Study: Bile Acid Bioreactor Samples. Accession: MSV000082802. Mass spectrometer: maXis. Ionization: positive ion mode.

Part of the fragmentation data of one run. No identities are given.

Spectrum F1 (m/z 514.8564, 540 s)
mass/charge;I
311.2950;999
312.3026;183
133.0878;67
176.0622;53
80.9471;46
95.0866;45
166.0961;44
483.3411;42
392.2075;41

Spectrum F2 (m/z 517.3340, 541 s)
mass/charge;I
517.3356;999
311.2950;55
312.2919;14

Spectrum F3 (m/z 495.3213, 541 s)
mass/charge;I
495.3211;999
311.2951;957
312.2973;218

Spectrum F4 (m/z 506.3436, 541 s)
mass/charge;I
311.2938;999
312.2980;133
333.1850;57
89.0605;52
110.0716;50
313.3028;47
346.7884;46
503.3191;40

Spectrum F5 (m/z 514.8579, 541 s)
mass/charge;I
311.2961;999
312.3008;211
213.0759;97
313.3015;70
166.0941;47
281.1466;42
293.2264;42

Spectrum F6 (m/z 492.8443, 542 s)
mass/charge;I
311.2937;999
312.2955;260
177.1105;133
123.1160;124
133.0871;122
321.1556;76
85.1011;73
222.1346;64
467.8452;64

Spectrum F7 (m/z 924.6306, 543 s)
mass/charge;I
924.6282;999
922.0086;30
162.0529;15
923.0221;15

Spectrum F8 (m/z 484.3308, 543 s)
mass/charge;I
311.2953;999
312.2985;250
95.0845;83
177.1185;64
429.2451;47
313.2755;46
377.2171;46
373.8033;44
421.2414;44
109.0991;40

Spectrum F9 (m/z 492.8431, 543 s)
mass/charge;I
311.2949;999
312.2982;212
177.1176;73
193.1935;66
283.2654;54
198.9904;50
321.1473;46

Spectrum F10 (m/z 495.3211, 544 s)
mass/charge;I
495.3228;999
311.2961;72
242.8459;7
449.6958;7
312.3132;6
493.2764;5
292.9652;5

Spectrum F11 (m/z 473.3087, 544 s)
mass/charge;I
473.3073;999
311.2960;952
312.2986;170
133.0865;165
313.3052;73
177.1160;67
242.8489;48
95.0876;43
175.0747;40

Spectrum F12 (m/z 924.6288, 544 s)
mass/charge;I
923.6263;999
924.6292;539

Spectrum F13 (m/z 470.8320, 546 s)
mass/charge;I
311.2913;999
177.1126;352
312.3002;280
95.0849;182

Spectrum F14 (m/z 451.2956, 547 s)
mass/charge;I
451.3009;999
311.2920;867
133.0868;363
312.2968;332
177.0726;191

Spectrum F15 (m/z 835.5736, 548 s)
mass/charge;I
835.5740;999

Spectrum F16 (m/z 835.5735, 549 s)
mass/charge;I
835.5756;999

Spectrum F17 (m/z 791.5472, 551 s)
mass/charge;I
791.5489;999

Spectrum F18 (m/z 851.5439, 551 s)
mass/charge;I
791.5485;999
792.5508;309
851.5436;263
849.5280;129
793.5389;70
794.5561;60
313.2793;58
311.2908;55
447.6952;51
155.0138;47

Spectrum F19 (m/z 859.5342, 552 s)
mass/charge;I
791.5527;999
792.5508;388
311.2933;172
793.5505;146
312.3017;71
547.2629;42
791.3945;41

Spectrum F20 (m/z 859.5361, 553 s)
mass/charge;I
791.5440;999
792.5483;500
793.5519;130
311.2936;119
747.5026;42

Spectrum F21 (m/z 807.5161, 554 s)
mass/charge;I
747.5234;999
748.5323;583
807.5225;280
749.5151;84
750.5247;60
749.4032;51
701.4699;43
348.1810;42

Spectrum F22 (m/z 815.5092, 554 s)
mass/charge;I
747.5176;999
748.5203;344
311.2975;141
749.5322;107
133.0871;83

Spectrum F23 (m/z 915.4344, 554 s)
mass/charge;I
747.5174;999
748.5183;513
749.5275;132
750.5513;48
883.7017;43

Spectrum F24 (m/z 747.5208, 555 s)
mass/charge;I
747.5230;999

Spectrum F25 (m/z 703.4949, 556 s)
mass/charge;I
703.4966;999
703.9927;9

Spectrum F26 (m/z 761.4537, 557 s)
mass/charge;I
703.4935;999
704.4999;394
311.2908;114
705.5100;99
704.6712;58
703.4294;53
184.8823;49
245.0789;46
593.5253;46
338.1159;41

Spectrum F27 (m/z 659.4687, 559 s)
mass/charge;I
659.4701;999
659.9508;9

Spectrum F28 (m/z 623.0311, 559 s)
mass/charge;I
623.0331;999
540.0067;671
477.9884;248
558.0203;202
475.9922;139
455.9926;135
541.0081;104
413.9793;92
393.9761;86
415.9760;84

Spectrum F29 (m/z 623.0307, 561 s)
mass/charge;I
623.0319;999
540.0068;798
558.0159;278
477.9876;264
475.9954;157
455.9904;154
393.9681;144
413.9758;118
541.0095;105
289.9402;73

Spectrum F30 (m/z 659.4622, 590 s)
mass/charge;I
659.4621;999
547.3392;169
577.4592;129
333.1472;127
136.0634;110
335.1867;98
599.4310;95
223.1425;92
657.4478;84
282.2873;77
